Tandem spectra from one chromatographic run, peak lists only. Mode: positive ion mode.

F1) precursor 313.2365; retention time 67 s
305.7405 / 42% | 296.1532 / 24% | 295.1112 / 63% | 294.8353 / 31% | 294.0387 / 28% | 293.1610 / 84% | 278.1747 / 28% | 277.2093 / 24% | 276.1301 / 24% | 267.9355 / 41% | 267.1783 / 30% | 263.0765 / 62% | 257.1884 / 100% | 255.1163 / 26% | 254.0991 / 30% | 251.8370 / 37% | 243.2407 / 34% | 240.1271 / 27% | 238.2094 / 34% | 237.2015 / 53% | 224.9592 / 24% | 219.1779 / 24% | 204.8656 / 34% | 197.1311 / 28% | 187.1385 / 37% | 165.1064 / 61% | 163.0913 / 48% | 153.0531 / 29% | 152.1974 / 24% | 151.1826 / 64% | 136.0530 / 25% | 133.1155 / 26% | 109.0603 / 82% | 103.0414 / 34%

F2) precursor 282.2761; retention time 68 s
266.3062 / 6% | 265.2109 / 48% | 264.0099 / 8% | 263.1125 / 38% | 262.1208 / 8% | 252.1051 / 10% | 250.0808 / 5% | 249.0201 / 28% | 248.0911 / 10% | 247.2411 / 73% | 246.1110 / 6% | 245.1677 / 22% | 227.0339 / 5% | 223.0294 / 5% | 221.8540 / 5% | 221.0750 / 5% | 220.0484 / 6% | 204.9892 / 8% | 198.0245 / 5% | 183.0854 / 8% | 182.0624 / 10% | 180.9947 / 17% | 179.9668 / 100% | 177.0806 / 11% | 165.1035 / 8% | 163.1275 / 11% | 153.9622 / 6% | 153.1054 / 9% | 151.1253 / 6% | 149.1082 / 16% | 137.1036 / 5% | 135.0956 / 9% | 125.0442 / 5% | 121.0832 / 6% | 119.9346 / 6% | 111.0592 / 5%

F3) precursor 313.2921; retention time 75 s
311.0220 / 29% | 299.8656 / 29% | 297.1269 / 52% | 296.2105 / 95% | 295.2915 / 51% | 294.9886 / 85% | 293.2737 / 28% | 293.0748 / 100% | 277.1423 / 61% | 275.2101 / 28% | 270.7408 / 34% | 269.8075 / 35% | 269.2099 / 38% | 257.2621 / 75% | 252.8612 / 32% | 251.8725 / 38% | 251.0314 / 81% | 245.1194 / 52% | 239.1566 / 46% | 237.1222 / 50% | 235.1157 / 37% | 233.1055 / 31% | 220.9358 / 38% | 219.1275 / 41% | 201.0843 / 39% | 188.0217 / 29% | 181.2153 / 57% | 161.9906 / 31% | 146.9594 / 55% | 137.0714 / 66% | 130.0531 / 50% | 125.0973 / 64% | 123.1022 / 71% | 110.8872 / 68% | 109.0674 / 54% | 102.0502 / 29%

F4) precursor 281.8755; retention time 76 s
265.2079 / 60% | 264.1947 / 10% | 263.1755 / 29% | 262.1590 / 8% | 261.9229 / 5% | 251.1491 / 3% | 249.0650 / 20% | 248.0829 / 4% | 247.2528 / 62% | 245.1575 / 21% | 241.2574 / 3% | 226.2788 / 5% | 225.0944 / 5% | 221.8691 / 4% | 221.0525 / 7% | 220.0815 / 10% | 212.0862 / 3% | 205.1426 / 4% | 204.9987 / 13% | 181.9767 / 18% | 181.0022 / 11% | 180.0230 / 100% | 177.1616 / 8% | 165.1863 / 4% | 163.0958 / 6% | 157.0584 / 4% | 155.9906 / 5% | 153.1088 / 12% | 151.0796 / 9% | 149.1409 / 13% | 135.0770 / 10% | 123.0098 / 6% | 120.9946 / 5% | 111.1195 / 6% | 109.1213 / 16% | 102.9907 / 3%

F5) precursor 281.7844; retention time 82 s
265.2186 / 37% | 264.2234 / 11% | 263.3318 / 3% | 263.1633 / 23% | 262.1006 / 5% | 261.7618 / 3% | 251.9354 / 5% | 250.0985 / 8% | 249.0708 / 8% | 247.1677 / 42% | 245.2256 / 6% | 235.1267 / 4% | 231.0820 / 3% | 220.0874 / 7% | 205.0622 / 13% | 203.1398 / 3% | 191.1419 / 6% | 182.0629 / 8% | 180.9925 / 14% | 180.0011 / 100% | 179.0942 / 4% | 177.1346 / 11% | 166.0801 / 3% | 165.1103 / 5% | 163.1196 / 9% | 153.0325 / 6% | 151.9803 / 3% | 149.1119 / 8% | 139.1043 / 5% | 137.1216 / 8% | 135.0403 / 5% | 125.0693 / 5% | 122.9855 / 4% | 121.0903 / 5% | 109.1103 / 4% | 107.1228 / 4%

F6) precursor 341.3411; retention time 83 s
338.7105 / 8% | 332.8987 / 8% | 328.9089 / 13% | 325.9750 / 9% | 324.8998 / 15% | 322.7924 / 19% | 322.2324 / 22% | 322.0298 / 10% | 319.1567 / 11% | 315.7406 / 11% | 313.3252 / 11% | 312.1370 / 26% | 309.9927 / 20% | 307.0944 / 8% | 306.2451 / 11% | 288.7886 / 12% | 285.3048 / 11% | 282.2060 / 100% | 281.0236 / 62% | 265.1833 / 7% | 263.3028 / 11% | 251.8966 / 9% | 249.0996 / 8% | 247.0552 / 10% | 245.2406 / 7% | 243.1782 / 8% | 233.1784 / 9% | 228.0760 / 26% | 191.1152 / 9% | 189.9590 / 11% | 179.1053 / 18% | 168.1780 / 10% | 122.9929 / 17% | 111.0816 / 12% | 108.9982 / 21%

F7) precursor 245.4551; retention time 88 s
243.7719 / 12% | 234.9922 / 12% | 229.8726 / 15% | 229.2195 / 8% | 228.9663 / 16% | 227.7838 / 16% | 226.9538 / 31% | 224.8967 / 6% | 222.0649 / 7% | 220.9279 / 11% | 217.0950 / 100% | 215.0373 / 7% | 204.1369 / 5% | 203.8708 / 31% | 200.0273 / 5% | 199.0043 / 21% | 186.1600 / 8% | 185.8349 / 13% | 185.0605 / 5% | 184.8030 / 6% | 175.1332 / 15% | 174.1780 / 4% | 171.9588 / 6% | 169.1152 / 7% | 168.1778 / 6% | 161.1466 / 5% | 147.1126 / 5% | 131.1259 / 7% | 121.0584 / 13% | 120.0578 / 99% | 113.1468 / 4% | 109.0677 / 5%

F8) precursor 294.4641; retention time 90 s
285.9310 / 32% | 277.9879 / 36% | 277.1062 / 68% | 276.8663 / 90% | 276.1365 / 100% | 275.7094 / 28% | 275.1766 / 49% | 274.9112 / 99% | 272.9907 / 43% | 264.9651 / 17% | 261.2413 / 28% | 257.0526 / 24% | 255.9283 / 25% | 251.8900 / 21% | 251.0532 / 32% | 249.8029 / 26% | 247.0061 / 46% | 244.9598 / 28% | 239.0536 / 18% | 237.1153 / 22% | 235.0266 / 17% | 233.0219 / 40% | 229.9621 / 62% | 222.8342 / 27% | 219.0447 / 38% | 210.1187 / 58% | 196.0792 / 39% | 194.2097 / 25% | 191.9596 / 21% | 167.9283 / 21% | 161.1471 / 21% | 157.0793 / 31% | 137.0957 / 20% | 120.0216 / 16% | 110.9907 / 24% | 106.9284 / 22%

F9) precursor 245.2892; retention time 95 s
229.2789 / 8% | 228.9625 / 7% | 228.2092 / 7% | 227.8655 / 24% | 226.9792 / 37% | 226.0619 / 11% | 225.1172 / 12% | 223.7719 / 10% | 217.0986 / 63% | 216.0165 / 11% | 215.0115 / 25% | 211.9281 / 10% | 203.8654 / 12% | 199.9075 / 8% | 197.0844 / 21% | 189.1202 / 11% | 188.9840 / 13% | 184.9514 / 17% | 180.9906 / 16% | 179.1468 / 9% | 172.0600 / 30% | 162.9908 / 8% | 144.1151 / 10% | 136.0529 / 7% | 135.0187 / 27% | 120.9901 / 9% | 120.0632 / 100% | 117.0221 / 10%

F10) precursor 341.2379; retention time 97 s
336.8346 / 15% | 333.7742 / 12% | 328.9855 / 19% | 328.6801 / 23% | 325.8043 / 16% | 323.9850 / 29% | 323.1988 / 39% | 322.2758 / 49% | 321.2215 / 15% | 320.1549 / 18% | 314.2726 / 15% | 312.0964 / 41% | 307.8666 / 21% | 299.9919 / 28% | 293.7405 / 21% | 285.3581 / 12% | 282.9782 / 50% | 282.2411 / 100% | 281.2379 / 21% | 279.9215 / 37% | 265.2790 / 32% | 249.2091 / 12% | 247.1425 / 28% | 229.2348 / 13% | 214.8345 / 13% | 204.1470 / 21% | 193.1096 / 20% | 182.1154 / 17% | 172.1780 / 30% | 152.9595 / 41% | 138.9563 / 18% | 137.1321 / 45% | 123.1585 / 39% | 111.0828 / 23% | 109.0840 / 18% | 106.9905 / 16%

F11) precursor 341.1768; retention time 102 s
331.9816 / 24% | 329.8485 / 34% | 326.0872 / 26% | 324.9603 / 31% | 323.9305 / 17% | 322.1487 / 38% | 320.9239 / 23% | 314.0621 / 29% | 313.1934 / 48% | 312.0850 / 22% | 307.0934 / 22% | 304.3650 / 59% | 301.8345 / 33% | 299.7720 / 30% | 299.0845 / 27% | 298.1194 / 45% | 296.3149 / 35% | 291.3116 / 28% | 285.1065 / 17% | 282.1746 / 74% | 281.0233 / 100% | 280.0186 / 23% | 279.8198 / 18% | 277.9592 / 20% | 267.1084 / 44% | 265.2186 / 25% | 255.8028 / 22% | 248.2438 / 17% | 245.1377 / 21% | 242.9589 / 22% | 240.9814 / 20% | 234.1789 / 30% | 233.0217 / 34% | 165.1079 / 22% | 123.1051 / 71% | 117.0814 / 18%

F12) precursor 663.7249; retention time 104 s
661.0428 / 5% | 650.9624 / 2% | 645.6454 / 4% | 644.2413 / 2% | 627.8745 / 6% | 627.0715 / 3% | 626.7651 / 3% | 625.9916 / 3% | 618.6645 / 4% | 617.6949 / 3% | 609.2186 / 3% | 608.3025 / 32% | 607.5784 / 3% | 607.2997 / 100% | 606.9291 / 3% | 604.8344 / 2% | 603.5848 / 3% | 601.6353 / 5% | 600.9196 / 4% | 589.2100 / 2% | 581.9711 / 8% | 556.7228 / 3% | 555.2113 / 2% | 553.1129 / 2% | 552.5961 / 5% | 552.3877 / 7% | 552.1929 / 32% | 551.5841 / 2% | 551.2750 / 75% | 543.8201 / 4% | 497.1148 / 4% | 496.2100 / 15% | 495.4514 / 2% | 495.2344 / 16% | 491.7730 / 2% | 334.2738 / 2%

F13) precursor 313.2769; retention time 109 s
311.2091 / 16% | 309.3857 / 12% | 308.8655 / 14% | 297.1758 / 15% | 295.3683 / 18% | 295.0225 / 22% | 294.2093 / 40% | 293.9495 / 31% | 293.6942 / 26% | 291.8033 / 25% | 284.1782 / 15% | 280.0217 / 15% | 279.3476 / 20% | 276.8967 / 16% | 275.8980 / 14% | 257.2444 / 44% | 256.9957 / 17% | 239.0413 / 44% | 237.2131 / 23% | 221.0848 / 20% | 219.0930 / 14% | 213.9974 / 13% | 189.0217 / 23% | 183.2091 / 23% | 180.0220 / 19% | 177.0694 / 16% | 159.0123 / 14% | 151.0905 / 12% | 150.9459 / 17% | 137.1268 / 15% | 124.9796 / 22% | 124.1156 / 20% | 123.0902 / 32% | 111.0421 / 17% | 109.0979 / 100% | 103.0793 / 14%

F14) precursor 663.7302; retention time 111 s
660.4639 / 4% | 656.2112 / 4% | 654.4283 / 4% | 644.7054 / 5% | 644.2269 / 4% | 629.3073 / 3% | 628.2505 / 5% | 627.8796 / 6% | 627.6318 / 3% | 626.9266 / 5% | 626.1315 / 3% | 623.5793 / 3% | 620.8006 / 4% | 614.4921 / 3% | 609.2998 / 4% | 608.3533 / 22% | 607.5990 / 7% | 607.2885 / 91% | 606.9200 / 4% | 604.0267 / 3% | 603.7299 / 3% | 599.5219 / 4% | 593.7371 / 5% | 553.1167 / 8% | 552.5037 / 6% | 552.2169 / 25% | 551.7212 / 3% | 551.2810 / 100% | 544.8973 / 4% | 525.0848 / 3% | 496.2456 / 13% | 495.2197 / 25% | 442.0864 / 3% | 439.7735 / 3% | 407.3051 / 4% | 337.2414 / 4%

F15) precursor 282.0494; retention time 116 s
265.2032 / 57% | 264.1889 / 9% | 263.1729 / 22% | 252.1550 / 6% | 250.0482 / 5% | 249.0696 / 13% | 248.1404 / 10% | 247.1881 / 47% | 245.1135 / 10% | 221.0459 / 6% | 220.0102 / 12% | 219.0372 / 6% | 209.0722 / 6% | 205.0519 / 17% | 191.1565 / 8% | 183.9999 / 5% | 182.0252 / 8% | 181.0222 / 12% | 179.9942 / 100% | 179.0854 / 5% | 177.1734 / 6% | 167.1122 / 4% | 165.1484 / 6% | 163.1799 / 12% | 153.9630 / 4% | 152.9698 / 7% | 149.0542 / 12% | 146.0267 / 6% | 141.0314 / 7% | 139.1328 / 4% | 137.1445 / 8% | 135.0837 / 10% | 128.0607 / 5% | 121.0284 / 9% | 111.1221 / 7% | 109.1166 / 8%

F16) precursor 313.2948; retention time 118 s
306.0605 / 70% | 300.0233 / 43% | 297.9619 / 94% | 297.0727 / 31% | 295.0447 / 60% | 294.3229 / 64% | 294.0266 / 48% | 293.7404 / 52% | 293.1588 / 89% | 290.1795 / 41% | 289.8512 / 44% | 285.0843 / 35% | 283.1779 / 31% | 280.2080 / 94% | 277.0648 / 46% | 275.8376 / 52% | 272.3029 / 26% | 265.9531 / 65% | 257.1327 / 73% | 252.2359 / 26% | 251.9907 / 100% | 251.0151 / 45% | 245.3042 / 57% | 237.1496 / 43% | 233.9905 / 25% | 212.0845 / 38% | 190.9552 / 30% | 177.1889 / 28% | 164.9908 / 29% | 137.0646 / 36% | 135.1157 / 25% | 123.0713 / 100% | 109.1246 / 83%

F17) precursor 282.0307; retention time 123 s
266.2269 / 4% | 265.1996 / 31% | 263.1721 / 27% | 262.2813 / 5% | 259.8970 / 6% | 252.0707 / 5% | 250.0175 / 5% | 249.0990 / 16% | 248.0947 / 4% | 247.2143 / 55% | 245.1221 / 12% | 226.0703 / 3% | 225.0845 / 6% | 219.9778 / 7% | 219.0529 / 5% | 213.1317 / 3% | 212.1278 / 3% | 205.9887 / 8% | 205.0536 / 12% | 203.0257 / 4% | 182.9960 / 3% | 182.0081 / 15% | 180.9967 / 8% | 180.0471 / 100% | 177.1412 / 4% | 165.9288 / 3% | 165.1272 / 6% | 161.1038 / 4% | 151.0195 / 5% | 149.1205 / 6% | 139.0580 / 3% | 137.1333 / 4% | 135.0581 / 4% | 134.0471 / 4% | 121.0497 / 8% | 111.0910 / 9%

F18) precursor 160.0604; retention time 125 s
157.8014 / 23% | 148.8639 / 8% | 142.9281 / 30% | 141.9245 / 100% | 140.1453 / 19% | 139.9241 / 11% | 125.1077 / 7% | 115.0013 / 29% | 106.9905 / 12%

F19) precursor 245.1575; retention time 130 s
228.8944 / 10% | 227.8464 / 28% | 227.1929 / 27% | 226.9850 / 24% | 225.9687 / 25% | 225.0244 / 10% | 224.8432 / 6% | 222.9905 / 14% | 217.1313 / 98% | 215.1242 / 15% | 212.8137 / 26% | 207.0219 / 18% | 204.9904 / 13% | 203.9483 / 15% | 200.0213 / 17% | 199.0037 / 10% | 198.0518 / 23% | 197.0736 / 25% | 191.0528 / 7% | 189.0422 / 12% | 187.0860 / 21% | 186.2388 / 10% | 186.0696 / 22% | 185.1469 / 20% | 184.1405 / 14% | 161.1385 / 13% | 138.9592 / 12% | 120.0687 / 100% | 112.9906 / 27%

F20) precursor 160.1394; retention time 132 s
142.9595 / 15% | 141.8808 / 100% | 139.9595 / 12% | 136.9592 / 12% | 135.8640 / 3% | 125.0219 / 5% | 115.0201 / 7% | 114.9043 / 19% | 100.0229 / 3%

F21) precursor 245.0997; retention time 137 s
234.9905 / 6% | 233.7416 / 6% | 228.9516 / 4% | 227.0874 / 20% | 226.2163 / 6% | 225.9405 / 11% | 225.0755 / 23% | 217.1988 / 13% | 216.9935 / 61% | 215.2159 / 6% | 215.0561 / 12% | 211.9281 / 4% | 201.8720 / 5% | 200.0665 / 6% | 199.2254 / 4% | 199.1526 / 14% | 189.1052 / 9% | 187.1133 / 3% | 186.1155 / 7% | 185.0758 / 5% | 183.1852 / 7% | 161.1153 / 6% | 159.0211 / 6% | 156.9907 / 11% | 144.9907 / 11% | 138.0523 / 6% | 132.0771 / 5% | 131.0532 / 16% | 125.0220 / 7% | 121.0219 / 8% | 120.1000 / 100%

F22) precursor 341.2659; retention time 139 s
325.8920 / 47% | 325.2424 / 22% | 324.0715 / 41% | 323.7642 / 19% | 323.0995 / 54% | 322.9011 / 47% | 322.1946 / 43% | 319.1224 / 21% | 315.0033 / 22% | 314.0848 / 39% | 312.1699 / 53% | 303.9418 / 32% | 302.0248 / 38% | 298.7452 / 18% | 297.3203 / 34% | 296.1677 / 25% | 285.3527 / 55% | 282.2894 / 100% | 281.8781 / 44% | 281.0019 / 25% | 280.2007 / 47% | 267.1416 / 19% | 265.1838 / 19% | 254.8972 / 23% | 247.2662 / 49% | 243.0919 / 21% | 217.0355 / 18% | 194.9280 / 18% | 187.9596 / 18% | 176.0912 / 19% | 175.0219 / 20% | 149.1465 / 36% | 137.1465 / 23% | 126.9906 / 21%

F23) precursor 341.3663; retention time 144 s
334.0843 / 10% | 325.0300 / 18% | 324.6930 / 17% | 324.0685 / 59% | 323.0340 / 21% | 322.2032 / 27% | 321.6780 / 12% | 319.1153 / 14% | 314.8652 / 15% | 313.0432 / 16% | 312.8344 / 13% | 312.2665 / 29% | 309.1520 / 16% | 307.9791 / 10% | 307.0150 / 16% | 304.1978 / 23% | 299.1781 / 28% | 294.9598 / 16% | 294.1086 / 15% | 284.0623 / 24% | 282.2895 / 100% | 281.0922 / 26% | 279.9297 / 20% | 272.9907 / 14% | 267.1424 / 31% | 227.0847 / 14% | 220.9850 / 18% | 217.0529 / 15% | 208.0221 / 15% | 206.2400 / 11% | 201.0531 / 13% | 173.1495 / 10% | 139.8973 / 15% | 137.0431 / 18% | 109.0084 / 19% | 101.9281 / 20%

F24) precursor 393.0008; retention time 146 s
390.8702 / 14% | 377.2273 / 19% | 376.3204 / 19% | 375.2766 / 25% | 374.8303 / 19% | 374.3478 / 15% | 373.2012 / 19% | 358.9280 / 13% | 356.8062 / 16% | 355.7721 / 13% | 337.0538 / 15% | 336.2407 / 16% | 335.1693 / 26% | 332.8340 / 25% | 331.1048 / 24% | 330.0580 / 14% | 323.7405 / 14% | 315.9772 / 15% | 313.1781 / 19% | 279.0692 / 33% | 278.8494 / 28% | 269.1436 / 71% | 268.2800 / 13% | 268.0776 / 63% | 267.1195 / 65% | 260.7159 / 28% | 251.0520 / 31% | 227.1458 / 17% | 223.1391 / 22% | 206.8694 / 14% | 199.0479 / 15% | 171.1469 / 14% | 168.0844 / 21% | 167.0406 / 18% | 148.9487 / 100% | 113.1493 / 13%

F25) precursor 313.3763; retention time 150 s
311.8658 / 21% | 309.8973 / 26% | 308.8328 / 26% | 297.7438 / 18% | 297.3344 / 16% | 295.8676 / 13% | 294.2245 / 28% | 293.8114 / 18% | 292.9816 / 21% | 285.8527 / 23% | 285.1159 / 21% | 284.1466 / 12% | 274.1801 / 18% | 269.7962 / 20% | 268.0482 / 14% | 262.0533 / 13% | 258.1812 / 28% | 257.1522 / 22% | 254.2128 / 18% | 253.8496 / 44% | 253.0116 / 16% | 239.1208 / 43% | 238.0520 / 12% | 236.8344 / 17% | 235.9905 / 22% | 219.2037 / 23% | 189.1175 / 16% | 179.1153 / 18% | 177.0637 / 21% | 172.2001 / 33% | 171.1158 / 12% | 163.1155 / 14% | 151.1466 / 25% | 137.1143 / 15% | 123.0816 / 100% | 109.0651 / 59%

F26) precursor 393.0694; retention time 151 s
376.2832 / 35% | 374.1104 / 16% | 373.0390 / 11% | 372.1405 / 12% | 336.1994 / 11% | 332.2279 / 15% | 323.2373 / 13% | 322.2832 / 10% | 322.1006 / 20% | 320.7099 / 11% | 313.3680 / 9% | 309.0854 / 26% | 295.1319 / 14% | 284.9940 / 15% | 283.0755 / 16% | 279.0696 / 17% | 278.8962 / 45% | 278.2410 / 19% | 269.1373 / 43% | 268.0982 / 100% | 267.0907 / 42% | 260.8729 / 20% | 254.1163 / 9% | 251.2284 / 44% | 237.0229 / 18% | 227.1271 / 18% | 226.1274 / 11% | 212.9677 / 19% | 211.0106 / 13% | 208.1689 / 11% | 195.1294 / 13% | 166.9426 / 18% | 165.9906 / 13% | 149.9282 / 9% | 148.9505 / 48% | 112.9393 / 13%

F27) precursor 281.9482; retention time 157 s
265.2053 / 46% | 264.1236 / 15% | 263.2671 / 8% | 262.9768 / 8% | 262.0990 / 10% | 249.9976 / 5% | 249.0491 / 12% | 247.2401 / 52% | 246.1078 / 4% | 245.1600 / 12% | 225.1028 / 4% | 222.0369 / 3% | 221.0139 / 15% | 220.0795 / 7% | 206.0736 / 5% | 205.0349 / 19% | 191.1088 / 7% | 184.0994 / 4% | 182.1376 / 13% | 181.0070 / 9% | 180.0349 / 100% | 179.0890 / 7% | 177.1130 / 8% | 169.9931 / 4% | 167.1101 / 5% | 165.0577 / 3% | 154.8777 / 4% | 153.0376 / 7% | 150.9883 / 4% | 149.0970 / 15% | 148.0179 / 6% | 143.0350 / 4% | 135.0862 / 8% | 127.1156 / 4% | 121.0603 / 4% | 109.1175 / 8%

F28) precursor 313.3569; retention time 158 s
307.6783 / 15% | 297.2886 / 19% | 296.0784 / 20% | 295.1261 / 100% | 293.3347 / 20% | 292.2092 / 16% | 291.7094 / 35% | 287.1570 / 16% | 285.1469 / 19% | 277.0458 / 24% | 271.8370 / 17% | 269.2248 / 21% | 266.0008 / 16% | 258.2025 / 18% | 257.1146 / 27% | 254.1546 / 23% | 253.9523 / 24% | 251.1321 / 17% | 239.2734 / 16% | 238.2273 / 22% | 237.2087 / 14% | 225.2434 / 19% | 219.2407 / 16% | 201.1156 / 13% | 175.1470 / 16% | 172.9617 / 19% | 172.1388 / 52% | 165.1205 / 14% | 137.1497 / 26% | 121.0531 / 25% | 115.0286 / 13% | 109.1152 / 91% | 105.0580 / 13%

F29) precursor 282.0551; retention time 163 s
265.1378 / 52% | 264.1774 / 14% | 263.8708 / 4% | 263.1376 / 38% | 252.0747 / 8% | 249.0152 / 18% | 248.2636 / 6% | 248.0202 / 6% | 247.2351 / 50% | 245.1516 / 12% | 237.1157 / 4% | 226.1293 / 5% | 221.9489 / 4% | 221.0399 / 6% | 220.0591 / 18% | 213.2628 / 5% | 207.1534 / 4% | 205.0721 / 15% | 191.1710 / 7% | 189.0779 / 5% | 182.0026 / 16% | 181.0408 / 18% | 180.0543 / 100% | 179.1524 / 8% | 165.1145 / 8% | 163.1731 / 9% | 156.1487 / 4% | 153.1389 / 15% | 151.0260 / 7% | 136.9848 / 5% | 135.0566 / 9% | 124.9662 / 6% | 121.0764 / 8% | 111.0705 / 8% | 109.1148 / 9% | 107.0805 / 5%

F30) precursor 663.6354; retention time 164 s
659.5874 / 5% | 654.6468 / 4% | 646.6413 / 5% | 646.1174 / 4% | 644.6516 / 3% | 643.6906 / 3% | 633.8039 / 4% | 628.7846 / 3% | 628.5105 / 5% | 627.9628 / 4% | 627.1436 / 6% | 626.7806 / 13% | 623.7856 / 8% | 616.8895 / 4% | 608.5864 / 4% | 608.2942 / 38% | 607.6811 / 12% | 607.3124 / 89% | 603.9814 / 5% | 602.7893 / 7% | 600.5388 / 4% | 592.8029 / 3% | 591.7405 / 3% | 590.3347 / 5% | 565.9581 / 6% | 553.7280 / 4% | 553.3253 / 3% | 552.2626 / 42% | 551.2483 / 100% | 549.2437 / 4% | 533.6470 / 4% | 532.1486 / 4% | 497.2386 / 7% | 496.3592 / 5% | 496.1234 / 4% | 495.2940 / 43%

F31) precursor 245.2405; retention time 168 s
242.7403 / 5% | 235.8968 / 13% | 228.1776 / 7% | 227.0149 / 54% | 226.1268 / 33% | 225.8634 / 5% | 225.0210 / 9% | 223.9909 / 6% | 221.2722 / 12% | 217.0276 / 87% | 214.9994 / 12% | 203.9904 / 11% | 201.2403 / 10% | 200.1275 / 15% | 189.0645 / 21% | 186.1152 / 9% | 184.0531 / 10% | 174.9904 / 7% | 173.1155 / 8% | 172.0528 / 31% | 163.9592 / 8% | 163.0220 / 6% | 157.8334 / 13% | 154.0530 / 11% | 120.1145 / 100% | 118.9904 / 18%

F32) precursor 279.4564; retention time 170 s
263.2522 / 6% | 261.2266 / 14% | 260.1124 / 5% | 255.8042 / 4% | 249.0797 / 7% | 243.1849 / 12% | 235.1481 / 10% | 233.0962 / 12% | 232.0560 / 7% | 230.1015 / 5% | 219.8846 / 5% | 219.0388 / 19% | 209.1248 / 9% | 208.0430 / 7% | 205.1783 / 4% | 195.1084 / 10% | 191.0250 / 13% | 189.1155 / 4% | 183.0270 / 8% | 181.9761 / 25% | 179.9922 / 100% | 165.9900 / 4% | 165.0035 / 4% | 164.0837 / 5% | 160.9279 / 5% | 159.0621 / 8% | 154.0436 / 11% | 152.9112 / 15% | 152.0841 / 4% | 150.9469 / 6% | 150.0388 / 6% | 135.1018 / 6% | 133.0582 / 14% | 122.9917 / 5% | 120.0128 / 9% | 107.1008 / 4%

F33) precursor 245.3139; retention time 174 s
228.8995 / 14% | 227.9148 / 26% | 226.7405 / 9% | 226.1780 / 10% | 225.9070 / 28% | 217.1160 / 100% | 215.1384 / 25% | 203.9179 / 41% | 198.9902 / 10% | 198.1091 / 65% | 189.2091 / 26% | 186.8881 / 33% | 186.1781 / 10% | 184.9281 / 27% | 183.9908 / 14% | 183.0837 / 12% | 173.1493 / 20% | 161.1780 / 9% | 149.1832 / 14% | 145.1448 / 15% | 139.0844 / 21% | 135.9658 / 14% | 125.0214 / 12% | 120.0919 / 87% | 113.0530 / 19%

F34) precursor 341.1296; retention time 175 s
337.2720 / 20% | 336.7780 / 15% | 324.8651 / 19% | 324.2981 / 30% | 324.0214 / 18% | 323.0556 / 43% | 322.2841 / 100% | 322.0467 / 42% | 313.3399 / 14% | 313.0534 / 18% | 312.1722 / 86% | 310.0247 / 15% | 309.1112 / 41% | 304.3445 / 21% | 304.0845 / 14% | 303.0220 / 15% | 296.1626 / 17% | 285.2161 / 26% | 283.1094 / 32% | 282.2977 / 37% | 282.0583 / 15% | 280.9790 / 22% | 280.1105 / 21% | 267.9593 / 16% | 265.1917 / 21% | 263.3028 / 14% | 239.0222 / 29% | 226.1156 / 18% | 195.9910 / 17% | 191.0844 / 41% | 177.1781 / 14% | 149.1154 / 17% | 123.0926 / 48% | 111.0344 / 19% | 109.0705 / 39% | 102.0531 / 21%

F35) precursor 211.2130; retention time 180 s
208.8641 / 3% | 193.8330 / 3% | 193.0563 / 63% | 191.8993 / 24% | 191.0350 / 13% | 181.8645 / 5% | 180.9256 / 4% | 169.9901 / 3% | 168.9337 / 8% | 168.0827 / 4% | 152.0896 / 2% | 151.9315 / 13% | 151.0217 / 100% | 150.1463 / 4% | 138.1455 / 12% | 133.0748 / 7%

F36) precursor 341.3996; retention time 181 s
330.0436 / 22% | 325.9855 / 26% | 325.0371 / 18% | 323.9890 / 20% | 323.2140 / 17% | 323.0280 / 14% | 322.7771 / 15% | 322.1586 / 44% | 319.1389 / 51% | 314.2503 / 12% | 313.9557 / 34% | 313.1662 / 17% | 312.0414 / 32% | 307.1976 / 19% | 307.0408 / 87% | 304.8974 / 25% | 300.7717 / 16% | 296.3658 / 15% | 295.8138 / 31% | 294.8049 / 16% | 282.2598 / 100% | 281.1413 / 32% | 280.8919 / 13% | 277.7719 / 12% | 267.2717 / 15% | 263.1992 / 25% | 254.9283 / 14% | 246.1468 / 13% | 244.2388 / 14% | 242.8656 / 13% | 234.1781 / 24% | 215.1783 / 27% | 153.0478 / 13% | 112.0217 / 26%

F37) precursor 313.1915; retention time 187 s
297.1541 / 4% | 296.1006 / 10% | 295.1019 / 6% | 294.1377 / 3% | 293.1938 / 4% | 292.8875 / 6% | 292.0696 / 3% | 281.9595 / 6% | 281.0842 / 4% | 275.0549 / 4% | 257.1588 / 10% | 256.0220 / 4% | 254.9967 / 4% | 253.8996 / 4% | 252.0532 / 6% | 250.9755 / 3% | 239.0439 / 3% | 238.8247 / 7% | 237.9592 / 4% | 237.1353 / 6% | 221.1777 / 4% | 219.0812 / 6% | 188.9756 / 8% | 188.0089 / 53% | 181.2142 / 3% | 178.0718 / 8% | 177.0149 / 100% | 175.1304 / 3% | 163.1466 / 3% | 161.0821 / 4% | 160.1154 / 3% | 146.0201 / 11% | 145.0409 / 74% | 116.9625 / 4% | 111.1110 / 7% | 109.1347 / 4%

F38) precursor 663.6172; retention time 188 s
653.9794 / 4% | 646.9485 / 5% | 645.1981 / 5% | 644.8292 / 6% | 634.2097 / 4% | 633.6205 / 4% | 628.7049 / 11% | 628.1118 / 6% | 625.7982 / 12% | 624.8229 / 7% | 624.3667 / 4% | 616.8310 / 8% | 615.8686 / 5% | 608.3781 / 8% | 608.1942 / 20% | 607.7770 / 4% | 607.3378 / 100% | 606.9811 / 5% | 602.1935 / 7% | 601.7843 / 9% | 600.8644 / 7% | 582.7092 / 4% | 567.7410 / 5% | 553.3730 / 8% | 552.2255 / 30% | 551.5725 / 10% | 551.2286 / 90% | 549.2017 / 4% | 534.0843 / 4% | 516.0844 / 4% | 500.5227 / 4% | 497.3221 / 6% | 496.2052 / 17% | 495.3461 / 8% | 495.1873 / 16% | 461.0234 / 4%

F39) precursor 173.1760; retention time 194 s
154.9594 / 39% | 153.8029 / 35% | 148.9355 / 100% | 145.0534 / 38% | 140.9840 / 71% | 140.1821 / 8% | 130.8298 / 43% | 115.0842 / 22%

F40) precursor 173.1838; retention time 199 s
163.0530 / 65% | 158.8955 / 10% | 154.9904 / 48% | 149.1672 / 3% | 148.8098 / 8% | 140.9636 / 100% | 130.9569 / 59% | 126.9863 / 5% | 114.0517 / 12%

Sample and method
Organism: Fungi
Instrument: amaZon X
Preparation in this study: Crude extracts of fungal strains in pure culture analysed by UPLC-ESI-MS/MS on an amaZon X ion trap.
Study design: Crude extracts of many fungal strains isolated from plant root endosphere were profiled by UPLC-ESI-MS/MS for chemotaxonomy. Each run is a different strain in pure culture.
Material: crude extract of pure fungal culture
Method: UPLC-ESI-MS/MS, amaZon X
Setting: root endosphere isolate
Title: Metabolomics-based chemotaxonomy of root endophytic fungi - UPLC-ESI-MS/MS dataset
